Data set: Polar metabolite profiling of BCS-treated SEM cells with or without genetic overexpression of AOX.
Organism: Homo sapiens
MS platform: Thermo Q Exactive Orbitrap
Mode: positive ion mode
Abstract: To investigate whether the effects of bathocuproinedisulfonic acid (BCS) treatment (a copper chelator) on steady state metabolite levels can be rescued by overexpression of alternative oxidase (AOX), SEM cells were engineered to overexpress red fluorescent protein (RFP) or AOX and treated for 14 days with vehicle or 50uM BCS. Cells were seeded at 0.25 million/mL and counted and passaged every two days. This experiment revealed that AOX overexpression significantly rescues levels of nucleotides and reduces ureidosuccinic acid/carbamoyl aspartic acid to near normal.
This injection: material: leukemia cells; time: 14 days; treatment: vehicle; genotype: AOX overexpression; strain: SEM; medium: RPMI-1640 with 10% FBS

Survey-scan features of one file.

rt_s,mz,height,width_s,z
365,210.060,2.7e5,24,-
365,836.904,2.2e5,24,1
365,173.055,2.0e5,27,-
365,199.180,2.0e5,53,-
365,516.036,1.9e5,22,-
365,460.201,1.3e5,47,-
365,74.086,1.0e5,19,-
365,173.128,9.2e4,32,-
365,80.049,8.2e4,76,-
365,156.029,7.9e4,34,-
365,168.089,7.2e4,16,-
365,358.366,6.1e4,55,-
365,302.066,5.1e4,16,-
365,211.132,5.0e4,15,-
365,240.151,4.8e4,12,-
365,169.122,4.6e4,44,-
365,203.062,4.6e4,38,-
367,146.980,2.7e5,115,-
367,139.124,1.7e5,10,-
367,118.089,1.7e5,21,-
367,138.122,1.6e5,18,-
367,185.164,1.5e5,28,-
367,370.231,1.5e5,15,-
367,196.060,1.4e5,19,-
367,294.081,1.3e5,28,-
367,229.198,1.3e5,64,-
367,132.109,1.1e5,16,-
367,268.172,8.8e4,16,-
367,794.538,8.6e4,10,-
367,212.164,7.9e4,65,-
367,139.049,7.1e4,46,-
367,137.112,5.9e4,12,-
367,154.086,5.4e4,88,-
367,245.193,5.3e4,64,-
367,153.065,5.0e4,21,-
367,137.096,4.7e4,26,-
367,160.060,4.5e4,12,-
367,200.037,3.9e4,13,-
368,90.066,1.6e5,12,-
368,132.106,1.2e5,25,-
368,155.054,1.1e5,15,-
368,198.148,9.6e4,41,-
368,330.160,8.3e4,13,-
368,123.040,5.1e4,43,-
368,177.054,4.3e4,65,-
370,131.081,1.6e5,37,-
370,175.089,6.8e4,55,-
370,327.076,6.0e4,110,-
370,313.174,5.7e4,49,-
370,211.096,5.2e4,63,-
370,230.174,4.9e4,24,-
370,297.133,4.9e4,64,-
370,270.115,4.6e4,18,-
370,684.194,4.5e4,28,-
370,110.060,4.1e4,12,-
371,90.055,2.9e5,25,-
371,157.169,1.5e5,40,-
371,185.128,9.4e4,95,-
371,215.066,7.6e4,38,-
371,337.103,5.4e4,40,-
371,253.179,5.2e4,69,-
371,648.457,5.0e4,33,-
373,280.135,2.6e5,156,-
373,72.044,1.7e5,43,-
373,338.087,1.1e5,25,-
373,664.452,7.8e4,56,-
373,493.074,5.7e4,13,-
373,141.091,5.2e4,78,-
373,126.091,4.2e4,24,-
373,124.022,4.1e4,10,-
373,354.335,4.1e4,18,-
373,267.194,4.0e4,28,-
373,308.116,3.9e4,10,-
374,145.072,6.5e4,12,-
374,421.320,5.2e4,25,-
374,253.154,4.9e4,29,-
374,166.107,4.8e4,13,-
376,109.063,5.8e5,6,-
376,461.357,1.0e5,102,-
376,221.091,7.7e4,55,-
376,102.051,7.3e4,10,-
376,239.086,6.3e4,18,-
376,154.072,5.7e4,19,-
377,138.054,7.4e4,40,-
377,170.060,7.3e4,16,-
377,277.199,5.5e4,46,-
377,147.076,5.4e4,33,-
377,164.091,5.0e4,12,-
377,216.195,4.2e4,25,-
379,138.076,3.8e5,27,-
379,247.166,2.9e5,147,1
379,143.081,2.5e5,30,-
379,256.175,8.5e4,195,-
379,111.059,6.1e4,19,-
379,198.185,5.8e4,83,-
379,314.145,4.6e4,59,-
379,311.107,4.5e4,7,-
379,152.128,4.2e4,63,-
380,144.080,1.5e5,19,-
380,156.078,1.3e5,21,-
380,156.064,1.2e5,15,-
380,151.057,7.5e4,15,-
380,137.065,6.8e4,78,-
380,758.211,6.1e4,95,-
380,287.220,4.8e4,21,-
380,310.221,4.4e4,12,-
380,180.101,4.0e4,15,-
380,143.072,3.9e4,10,-
382,160.017,2.9e5,19,-
382,157.071,2.4e5,19,-
382,118.065,1.4e5,18,-
382,342.058,8.6e4,31,-
382,172.067,7.3e4,22,-
382,138.091,6.7e4,19,-
382,304.247,6.4e4,85,-
382,227.078,5.8e4,7,-
382,140.053,4.5e4,15,-
382,158.081,4.3e4,6,-
383,104.053,6.0e5,21,-
383,146.060,2.1e5,19,-
383,216.086,1.4e5,24,-
383,804.936,1.3e5,39,1
383,158.076,1.1e5,21,-
383,132.080,9.9e4,16,-
383,137.071,5.6e4,40,-
383,91.039,5.5e4,15,-
383,130.065,5.3e4,18,-
383,396.964,4.2e4,34,-
383,782.951,3.9e4,19,-
385,140.044,4.2e5,19,-
385,137.045,4.1e5,19,-
385,119.081,3.8e5,33,-
385,155.075,1.8e5,19,-
385,159.091,1.7e5,19,-
385,107.065,1.5e5,19,-
385,108.060,7.0e4,15,-
385,237.195,5.0e4,57,-
385,445.381,4.9e4,59,-
385,343.293,4.5e4,27,-
385,344.204,4.5e4,13,-
385,107.070,4.1e4,25,-
386,157.064,5.6e4,21,-
388,157.078,8.2e4,21,-
388,156.123,5.1e4,15,-
389,222.097,2.5e5,21,-
389,184.108,2.2e5,28,-
389,186.076,9.3e4,25,-
389,806.934,4.3e4,24,-
389,373.278,4.1e4,15,-
391,165.087,5.0e5,4,-
391,166.071,3.9e5,4,-
391,249.107,2.9e5,4,-
391,367.003,2.4e5,6,-
391,278.086,1.9e5,7,-
391,217.081,1.6e5,7,-
391,320.022,1.5e5,18,-
391,201.087,1.4e5,6,-
391,221.112,1.2e5,6,-
391,400.241,7.6e4,22,-
391,150.000,5.7e4,22,-
391,171.076,5.0e4,15,-
391,328.010,4.9e4,68,-
391,356.277,4.7e4,31,-
391,339.035,4.0e4,14,-
391,343.111,4.0e4,25,-
391,207.061,3.9e4,32,-
391,215.138,3.9e4,31,-
392,369.000,4.7e4,17,-
392,152.062,4.4e4,16,-
392,71.085,3.9e4,21,-
394,141.066,2.1e5,15,-
394,159.076,1.6e5,16,-
395,118.122,1.7e5,15,-
395,772.962,9.1e4,33,-
397,178.122,4.2e5,27,1
397,214.070,3.0e5,26,-
397,408.968,1.4e5,27,-
397,250.050,1.3e5,68,-
397,170.117,9.2e4,68,-
397,282.119,8.1e4,15,-
397,270.102,4.4e4,24,-
397,412.387,3.9e4,14,-
398,232.081,2.6e5,26,-
398,90.091,2.6e5,17,-
398,202.016,6.6e4,48,-
400,103.131,4.9e4,21,-
401,375.005,1.3e5,42,-
401,212.102,9.8e4,18,-
401,372.990,7.4e4,61,-
403,234.076,4.7e5,84,-
403,359.011,3.2e5,36,1
403,124.024,9.1e4,20,-
403,150.112,4.5e4,17,-
404,304.050,2.7e5,45,-
404,203.175,1.2e5,73,-
404,204.134,6.7e4,14,-
404,190.012,6.6e4,12,-
404,153.053,5.7e4,14,-
404,166.107,5.5e4,14,-
404,504.034,4.4e4,20,-
